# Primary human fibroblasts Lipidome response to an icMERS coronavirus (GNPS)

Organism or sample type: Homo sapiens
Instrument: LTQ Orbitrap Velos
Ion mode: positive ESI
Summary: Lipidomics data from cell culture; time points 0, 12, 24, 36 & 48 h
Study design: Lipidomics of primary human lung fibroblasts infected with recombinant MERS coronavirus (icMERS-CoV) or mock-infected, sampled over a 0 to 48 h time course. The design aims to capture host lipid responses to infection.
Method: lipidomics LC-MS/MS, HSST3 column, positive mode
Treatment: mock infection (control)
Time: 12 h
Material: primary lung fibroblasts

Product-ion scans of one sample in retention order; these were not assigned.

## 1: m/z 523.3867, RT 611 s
- MAIN PEAKS (> 10 %): 132.0931 / 505.2718 / 523.3917 / 506.2765 / 491.4656 / 463.2648
- OTHER PEAKS (≤ 10 %): 465.3890 / 436.3390 / 507.1356 / 393.3918 / 385.3017 / 392.2804 / 477.5465 / 461.2946

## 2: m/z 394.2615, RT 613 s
- MAIN PEAKS (> 10 %): 310.2031 / 376.2498 / 309.2002 / 394.2608 / 308.1971

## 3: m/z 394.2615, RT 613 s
- MAIN PEAKS (> 10 %): 376.2688 / 375.3050 / 310.2256
- OTHER PEAKS (≤ 10 %): 376.9515 / 309.2242 / 374.3456

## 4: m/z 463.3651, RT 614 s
- MAIN PEAKS (> 10 %): 446.1936 / 376.3192 / 445.3463
- OTHER PEAKS (≤ 10 %): 431.2825

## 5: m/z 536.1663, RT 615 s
- MAIN PEAKS (> 10 %): 299.0622 / 281.0516 / 149.0451 / 415.0371 / 344.9767 / 359.0291 / 167.0557 / 221.0844
- OTHER PEAKS (≤ 10 %): 223.0637 / 341.0180 / 239.0951 / 326.9660

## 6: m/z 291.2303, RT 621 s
- MAIN PEAKS (> 10 %): 221.1512 / 291.2295
- OTHER PEAKS (≤ 10 %): 151.0729

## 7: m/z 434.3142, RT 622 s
- MAIN PEAKS (> 10 %): 350.2439 / 376.2597 / 98.9844 / 266.1854 / 308.1980 / 199.1685 / 319.2998 / 165.1017 / 139.0720
- OTHER PEAKS (≤ 10 %): 210.9475 / 221.1528 / 97.0649 / 133.0853 / 95.0853 / 332.1982 / 141.0906 / 381.2946 / 135.1046

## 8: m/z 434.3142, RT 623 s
- MAIN PEAKS (> 10 %): 350.2637 / 416.2807 / 417.2529 / 322.9080 / 425.8188 / 392.2541 / 376.2756 / 322.0476 / 321.0395 / 374.2098 / 402.3293 / 165.1303 / 324.9469 / 304.2126
- OTHER PEAKS (≤ 10 %): 323.8950 / 398.3348 / 371.4333 / 388.2273

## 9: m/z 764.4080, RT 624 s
- MAIN PEAKS (> 10 %): 687.5139 / 501.2891 / 487.2918 / 301.1765 / 629.3918 / 747.6050 / 315.2713 / 579.5762
- OTHER PEAKS (≤ 10 %): 746.7820 / 287.1122 / 615.3832 / 755.7863

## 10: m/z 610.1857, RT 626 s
- MAIN PEAKS (> 10 %): 355.0699 / 285.0097 / 221.0842 / 299.0618 / 239.0948 / 149.0449 / 281.0512 / 415.0366 / 400.9848
- OTHER PEAKS (≤ 10 %): 418.9956 / 344.9761 / 167.0554

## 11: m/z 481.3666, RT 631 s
- MAIN PEAKS (> 10 %): 394.2699 / 393.2420 / 392.2900
- OTHER PEAKS (≤ 10 %): 463.4181 / 421.3259

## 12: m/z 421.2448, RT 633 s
- MAIN PEAKS (> 10 %): 319.1936 / 376.3128 / 337.2017
- OTHER PEAKS (≤ 10 %): 403.3105 / 375.3414

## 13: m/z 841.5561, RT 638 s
- MAIN PEAKS (> 10 %): 656.6938 / 824.7175 / 823.5364 / 809.5684 / 806.4420 / 759.7521
- OTHER PEAKS (≤ 10 %): 543.4571 / 796.3477 / 754.6578 / 634.6947 / 674.5443 / 723.6177 / 709.5568 / 783.7115 / 718.6907 / 439.3273 / 781.5547 / 655.6732

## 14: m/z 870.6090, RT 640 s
- MAIN PEAKS (> 10 %): 861.6807 / 853.4897 / 852.5734 / 840.3201 / 803.7844 / 367.7563 / 685.8141 / 839.6863 / 273.8065 / 783.7548 / 774.6903 / 835.4828 / 848.7467 / 708.6683 / 834.6941 / 752.2391 / 560.7545 / 862.7815

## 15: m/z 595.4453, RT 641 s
- MAIN PEAKS (> 10 %): 144.0406 / 204.0707 / 535.4106 / 577.3362
- OTHER PEAKS (≤ 10 %): 203.0835 / 578.2469 / 537.3619 / 563.3271

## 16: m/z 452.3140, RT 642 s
- MAIN PEAKS (> 10 %): 393.3266 / 394.3369 / 392.3057 / 435.4192 / 434.3558

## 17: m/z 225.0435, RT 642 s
- MAIN PEAKS (> 10 %): 207.1125 / 123.0554 / 105.0336 / 141.0658 / 197.0962 / 209.0287 / 211.0084 / 166.9575 / 165.0549 / 147.0442 / 119.0490

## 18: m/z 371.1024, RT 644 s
- MAIN PEAKS (> 10 %): 285.0099 / 355.0703 / 266.9991
- OTHER PEAKS (≤ 10 %): 299.0615 / 268.9788

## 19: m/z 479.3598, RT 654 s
- MAIN PEAKS (> 10 %): 392.2544 / 308.1971 / 374.2438 / 102.1280 / 367.2688
- OTHER PEAKS (≤ 10 %): 460.6972 / 346.8749

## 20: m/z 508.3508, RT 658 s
- MAIN PEAKS (> 10 %): 491.3214 / 490.3308 / 223.0381
- OTHER PEAKS (≤ 10 %): 421.3199

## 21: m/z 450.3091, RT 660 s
- MAIN PEAKS (> 10 %): 392.2543 / 308.1970 / 374.2438 / 191.1063
- OTHER PEAKS (≤ 10 %): 377.2607 / 169.1339 / 283.1126 / 170.1420 / 135.0796

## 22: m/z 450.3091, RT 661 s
- MAIN PEAKS (> 10 %): 392.2744 / 432.3058
- OTHER PEAKS (≤ 10 %): 433.2408

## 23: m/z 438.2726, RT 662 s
- MAIN PEAKS (> 10 %): 393.2579 / 338.2328 / 309.2003 / 375.2474 / 96.0809 / 298.2004 / 308.1970 / 392.2531
- OTHER PEAKS (≤ 10 %): 169.1334 / 291.1929 / 97.0840 / 374.2397 / 98.0967 / 109.1021

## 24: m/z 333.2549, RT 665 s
- MAIN PEAKS (> 10 %): 333.2585 / 315.3075 / 287.1570
- OTHER PEAKS (≤ 10 %): 211.0784 / 277.2540 / 316.2213 / 297.2522 / 149.1227 / 275.2045 / 289.2433 / 291.2584 / 301.2044 / 205.1718 / 305.2513 / 314.7031 / 123.1117

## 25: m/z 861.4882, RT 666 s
- MAIN PEAKS (> 10 %): 843.5493 / 676.6025 / 774.6377 / 844.6642 / 803.6434 / 401.0236 / 199.2436 / 725.9685 / 763.6204 / 830.7358 / 539.3500 / 653.5994 / 547.4303 / 731.4747 / 817.4648 / 801.5402 / 825.6171 / 561.1118

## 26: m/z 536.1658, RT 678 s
- MAIN PEAKS (> 10 %): 299.0620 / 281.0514 / 149.0450 / 415.0369 / 344.9766 / 359.0289 / 167.0555
- OTHER PEAKS (≤ 10 %): 223.0637 / 221.0844 / 341.0182 / 239.0950

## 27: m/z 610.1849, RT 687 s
- MAIN PEAKS (> 10 %): 355.0703 / 285.0099 / 221.0844 / 299.0620 / 149.0450 / 239.0950 / 281.0514 / 415.0367
- OTHER PEAKS (≤ 10 %): 400.9850 / 418.9957 / 167.0555 / 344.9765

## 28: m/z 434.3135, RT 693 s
- MAIN PEAKS (> 10 %): 416.3923 / 322.9615 / 417.2897 / 321.1043 / 376.4099 / 325.0409 / 322.0229 / 399.2808 / 374.3031 / 425.7426 / 375.3003 / 390.3308
- OTHER PEAKS (≤ 10 %): 392.4586 / 211.0577 / 364.8719 / 350.2968 / 346.0132 / 389.2954

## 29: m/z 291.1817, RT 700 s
- MAIN PEAKS (> 10 %): 273.2016 / 249.2084 / 221.1407 / 235.1573 / 169.1280 / 274.1609 / 245.2308 / 259.2412 / 193.1375 / 163.1429 / 203.2160 / 179.1402
- OTHER PEAKS (≤ 10 %): 233.1640 / 255.1958 / 250.1530 / 231.2383 / 149.0421 / 165.1768

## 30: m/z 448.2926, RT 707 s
- MAIN PEAKS (> 10 %): 390.2795 / 432.1472 / 430.3836 / 431.2568
- OTHER PEAKS (≤ 10 %): 416.3082 / 385.3344 / 318.2511 / 413.2750 / 388.3322 / 389.4648

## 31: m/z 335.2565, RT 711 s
- MAIN PEAKS (> 10 %): 303.2615 / 265.1980 / 317.2839
- OTHER PEAKS (≤ 10 %): 233.1550 / 217.1600 / 277.2799

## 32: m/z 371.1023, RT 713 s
- MAIN PEAKS (> 10 %): 285.0098 / 355.0700 / 269.1280 / 266.9991
- OTHER PEAKS (≤ 10 %): 339.2069 / 299.0620 / 240.2323 / 335.2554 / 149.0448 / 281.0508

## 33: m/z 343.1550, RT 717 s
- MAIN PEAKS (> 10 %): 325.2126 / 287.1397 / 283.2074 / 221.1398 / 220.1589 / 149.1002 / 205.0658 / 326.2775 / 297.2219 / 255.1239 / 243.1000 / 269.2187 / 285.3058
- OTHER PEAKS (≤ 10 %): 197.1252 / 301.2435 / 307.3217 / 211.0513 / 219.2536

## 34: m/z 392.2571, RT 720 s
- MAIN PEAKS (> 10 %): 308.1860 / 307.1841 / 306.1812 / 374.2427
- OTHER PEAKS (≤ 10 %): 309.1701

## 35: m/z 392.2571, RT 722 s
- MAIN PEAKS (> 10 %): 374.2581 / 307.1733 / 308.1870
- OTHER PEAKS (≤ 10 %): 306.1854 / 290.2039

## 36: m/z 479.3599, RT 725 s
- MAIN PEAKS (> 10 %): 392.2726 / 461.4005 / 462.3491 / 419.2786
- OTHER PEAKS (≤ 10 %): 421.2649 / 391.4032 / 447.4514 / 434.9386

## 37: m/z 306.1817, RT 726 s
- MAIN PEAKS (> 10 %): 288.2585 / 289.3130 / 223.1272 / 222.1744 / 246.0619 / 278.2640 / 250.1432 / 221.1547 / 185.0327 / 233.0936
- OTHER PEAKS (≤ 10 %): 124.1022 / 248.2661 / 243.1380 / 277.2058 / 180.1866 / 153.0918 / 235.1949 / 149.0220

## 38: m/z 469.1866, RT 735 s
- MAIN PEAKS (> 10 %): 383.1307 / 235.0617 / 451.3483
- OTHER PEAKS (≤ 10 %): 297.0052 / 401.1813 / 217.0336 / 452.4520 / 148.9546

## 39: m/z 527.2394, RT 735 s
- MAIN PEAKS (> 10 %): 233.1507 / 265.1765 / 277.1776 / 295.1861 / 471.1259
- OTHER PEAKS (≤ 10 %): 144.1015 / 181.0840 / 268.2773 / 106.9016 / 209.0803 / 224.0576 / 309.1742 / 522.4164 / 462.6552

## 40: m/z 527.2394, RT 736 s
- MAIN PEAKS (> 10 %): 497.4116 / 509.2961 / 495.3551 / 467.2435 / 510.0938 / 469.3189 / 519.1406 / 491.3189 / 295.3544 / 277.2899 / 439.4078 / 355.2502 / 471.3229 / 353.0147 / 413.9029 / 351.1904 / 451.3729 / 425.4129

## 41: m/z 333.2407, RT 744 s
- MAIN PEAKS (> 10 %): 233.1177 / 315.2256 / 303.2059
- OTHER PEAKS (≤ 10 %): 287.2847 / 275.2069 / 273.1638 / 305.2408 / 297.2869 / 277.2657

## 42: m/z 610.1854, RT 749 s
- MAIN PEAKS (> 10 %): 355.0700 / 285.0097 / 221.0842 / 299.0618 / 239.0948 / 149.0449 / 281.0512 / 400.9849
- OTHER PEAKS (≤ 10 %): 415.0367 / 418.9955 / 344.9765 / 167.0554

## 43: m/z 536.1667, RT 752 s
- MAIN PEAKS (> 10 %): 299.0620 / 149.0450 / 281.0513 / 344.9765 / 167.0555 / 415.0366 / 359.0287 / 221.0842
- OTHER PEAKS (≤ 10 %): 223.0634 / 225.0430 / 239.0949 / 341.0179 / 326.9657

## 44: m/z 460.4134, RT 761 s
- MAIN PEAKS (> 10 %): 460.4119 / 140.1434 / 348.2873 / 321.2763
- OTHER PEAKS (≤ 10 %): 347.2920 / 209.1508

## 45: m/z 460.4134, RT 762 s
- MAIN PEAKS (> 10 %): 348.3149 / 321.2998
- OTHER PEAKS (≤ 10 %): 140.0930 / 347.3568

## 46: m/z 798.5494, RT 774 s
- MAIN PEAKS (> 10 %): 133.0860 / 277.2165 / 278.2197 / 233.1901 / 234.1933 / 134.0893 / 177.1120 / 279.2228 / 121.0649 / 165.0910 / 147.0806 / 131.0704 / 227.2006 / 90.0632
- OTHER PEAKS (≤ 10 %): 235.1968 / 178.1157 / 166.0941 / 148.0839

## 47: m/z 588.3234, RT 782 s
- MAIN PEAKS (> 10 %): 571.2960 / 135.0805 / 136.0838 / 286.1521 / 326.1833 / 327.1862
- OTHER PEAKS (≤ 10 %): 285.1486 / 287.1547 / 325.1800 / 133.0649 / 421.2277

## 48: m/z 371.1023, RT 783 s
- MAIN PEAKS (> 10 %): 285.0096 / 355.0699 / 266.9991
- OTHER PEAKS (≤ 10 %): 299.0622 / 271.1241 / 268.2638 / 325.1432 / 149.0446

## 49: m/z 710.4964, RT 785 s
- MAIN PEAKS (> 10 %): 133.0860 / 278.2197 / 277.2165 / 233.1895 / 134.0893 / 279.2228 / 234.1931 / 177.1118 / 121.0648 / 165.0908 / 147.0805 / 90.0631 / 235.1971 / 131.0701
- OTHER PEAKS (≤ 10 %): 178.1150 / 122.0681 / 166.0944 / 209.1176

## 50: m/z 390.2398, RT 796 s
- MAIN PEAKS (> 10 %): 306.2217 / 307.2408
- OTHER PEAKS (≤ 10 %): 362.3760

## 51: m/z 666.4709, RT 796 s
- MAIN PEAKS (> 10 %): 133.0860 / 277.2165 / 278.2196 / 134.0893 / 233.1900 / 279.2227 / 234.1933 / 177.1120 / 165.0910 / 121.0648 / 90.0632 / 166.0943 / 147.0805 / 178.1155 / 235.1965
- OTHER PEAKS (≤ 10 %): 135.0901 / 131.0703 / 122.0682

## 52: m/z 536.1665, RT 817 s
- MAIN PEAKS (> 10 %): 299.0620 / 281.0514 / 149.0450 / 415.0369 / 344.9766 / 359.0288 / 167.0555 / 221.0844
- OTHER PEAKS (≤ 10 %): 223.0635 / 341.0181 / 239.0949 / 227.2007 / 326.9655

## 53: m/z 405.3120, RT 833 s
- MAIN PEAKS (> 10 %): 170.1155 / 169.1243
- OTHER PEAKS (≤ 10 %): 387.3081

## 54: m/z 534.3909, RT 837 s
- MAIN PEAKS (> 10 %): 133.0860 / 517.3642 / 405.2389 / 134.0894 / 278.2196 / 279.2230 / 165.0910 / 277.2163 / 177.1120 / 404.2359 / 166.0946 / 178.1155 / 210.1208 / 135.0902 / 209.1174 / 90.0632 / 234.1932 / 121.0649

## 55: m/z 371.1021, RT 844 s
- MAIN PEAKS (> 10 %): 285.0097 / 355.0699 / 266.9989
- OTHER PEAKS (≤ 10 %): 299.0615 / 149.0598 / 281.0505

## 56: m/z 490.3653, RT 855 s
- MAIN PEAKS (> 10 %): 133.0860 / 431.2175 / 121.0650 / 165.0909 / 279.2231 / 134.0893 / 278.2197 / 361.2118 / 166.0944 / 104.1071 / 277.2163 / 122.0684 / 378.2590 / 235.1967 / 234.1932 / 233.1901 / 90.0631 / 377.2533

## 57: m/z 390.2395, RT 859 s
- MAIN PEAKS (> 10 %): 306.2272 / 307.1361
- OTHER PEAKS (≤ 10 %): 362.2903

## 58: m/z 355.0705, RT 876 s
- MAIN PEAKS (> 10 %): 287.0865 / 267.0205 / 299.1692 / 337.2151 / 231.0810 / 281.1886
- OTHER PEAKS (≤ 10 %): 263.3130 / 336.3678 / 319.3055 / 295.2057

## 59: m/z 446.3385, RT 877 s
- MAIN PEAKS (> 10 %): 317.1858 / 316.1838 / 133.0859 / 429.3109 / 165.0909 / 166.0944 / 134.0892 / 121.0648 / 315.1801 / 360.0294 / 279.2226 / 210.1204
- OTHER PEAKS (≤ 10 %): 122.0681 / 446.3319 / 135.0903 / 278.2189 / 167.0964 / 90.0634

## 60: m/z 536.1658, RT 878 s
- MAIN PEAKS (> 10 %): 299.0620 / 149.0450 / 281.0514 / 344.9767 / 167.0555 / 415.0369 / 359.0287 / 221.0843
- OTHER PEAKS (≤ 10 %): 223.0637 / 225.0429 / 326.9660 / 341.0179 / 239.0950

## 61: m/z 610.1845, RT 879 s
- MAIN PEAKS (> 10 %): 355.0701 / 227.2006 / 285.0097 / 221.0843 / 299.0619 / 149.0450 / 239.0949 / 281.0513 / 400.9849
- OTHER PEAKS (≤ 10 %): 415.0368 / 418.9956 / 167.0555 / 344.9766

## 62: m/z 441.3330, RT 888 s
- MAIN PEAKS (> 10 %): 423.3090 / 424.3158 / 283.2732 / 383.2335 / 395.2854 / 405.4777 / 269.2186 / 380.8779 / 339.2670 / 367.3540 / 409.3105 / 301.3317 / 400.2198 / 385.3246
- OTHER PEAKS (≤ 10 %): 309.3298 / 321.3217 / 363.2760 / 353.2647

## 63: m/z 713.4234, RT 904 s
- MAIN PEAKS (> 10 %): 499.3281 / 216.0453 / 298.1666 / 581.4786 / 416.2189
- OTHER PEAKS (≤ 10 %): 500.3109 / 538.4312 / 582.4656 / 158.9875

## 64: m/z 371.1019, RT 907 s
- MAIN PEAKS (> 10 %): 285.0096 / 355.0699 / 266.9987
- OTHER PEAKS (≤ 10 %): 149.0598 / 299.0621 / 149.0450 / 268.9778

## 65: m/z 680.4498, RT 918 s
- MAIN PEAKS (> 10 %): 103.0390 / 104.0423 / 278.2193 / 277.2161
- OTHER PEAKS (≤ 10 %): 233.1899 / 234.1931 / 279.2223 / 105.0431 / 121.0647 / 165.0909 / 147.0650 / 133.0860 / 235.1962 / 166.0943

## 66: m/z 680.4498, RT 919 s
- MAIN PEAKS (> 10 %): 663.4611 / 662.6190 / 551.4344 / 278.1704 / 279.1452 / 277.2305 / 235.0928 / 550.3586
- OTHER PEAKS (≤ 10 %): 323.1932 / 322.3519 / 236.1675 / 321.1849 / 191.0759 / 578.3705

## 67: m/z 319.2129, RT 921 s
- MAIN PEAKS (> 10 %): 301.2158 / 197.0817 / 263.0465 / 207.0348
- OTHER PEAKS (≤ 10 %): 165.1513 / 261.2344 / 277.2755 / 273.2746 / 137.1296 / 209.0005 / 302.1159 / 191.1842 / 193.0774 / 149.0687 / 177.1410 / 179.0591 / 219.2162 / 217.1819

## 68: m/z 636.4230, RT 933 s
- MAIN PEAKS (> 10 %): 103.0391 / 104.0424 / 277.2165 / 278.2196 / 279.2228 / 233.1902
- OTHER PEAKS (≤ 10 %): 234.1933 / 165.0910 / 105.0432 / 147.0652 / 121.0649 / 166.0944 / 636.4234 / 133.0859 / 235.1963

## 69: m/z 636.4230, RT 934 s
- MAIN PEAKS (> 10 %): 619.4556 / 507.3401 / 506.4255 / 235.1328 / 279.1700 / 278.2138 / 277.2199 / 323.2169 / 236.0546 / 618.4663
- OTHER PEAKS (≤ 10 %): 322.2318 / 237.1313 / 321.2621 / 280.0987 / 624.5910 / 191.0254 / 324.1342 / 281.1870

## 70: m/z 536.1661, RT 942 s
- MAIN PEAKS (> 10 %): 299.0619 / 281.0513 / 149.0449 / 415.0365 / 344.9763 / 359.0286 / 167.0555 / 221.0843
- OTHER PEAKS (≤ 10 %): 223.0635 / 341.0178 / 239.0948 / 326.9659

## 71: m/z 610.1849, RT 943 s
- MAIN PEAKS (> 10 %): 355.0700 / 285.0097 / 221.0842 / 299.0618 / 239.0948 / 149.0449 / 281.0513 / 400.9847
- OTHER PEAKS (≤ 10 %): 415.0364 / 418.9955 / 227.2005 / 167.0555 / 344.9762

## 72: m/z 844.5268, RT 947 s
- MAIN PEAKS (> 10 %): 227.1762 / 827.6740 / 659.6880 / 826.6954 / 487.3493
- OTHER PEAKS (≤ 10 %): 744.7489 / 809.6763 / 531.4454 / 325.3165

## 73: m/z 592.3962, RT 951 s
- MAIN PEAKS (> 10 %): 103.0391 / 104.0424 / 592.3985 / 278.2194 / 277.2162 / 105.0431 / 165.0910 / 279.2225
- OTHER PEAKS (≤ 10 %): 147.0651 / 121.0648 / 166.0944 / 234.1933 / 233.1898 / 235.1171 / 209.1165

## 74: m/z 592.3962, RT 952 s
- MAIN PEAKS (> 10 %): 575.4575 / 463.2794 / 462.2737 / 574.3893 / 235.1016 / 323.3069 / 279.2334 / 278.2002 / 277.1661 / 236.1724
- OTHER PEAKS (≤ 10 %): 322.2762 / 237.1537 / 461.2660 / 321.1935 / 280.0990 / 210.2014 / 281.1732 / 209.1275
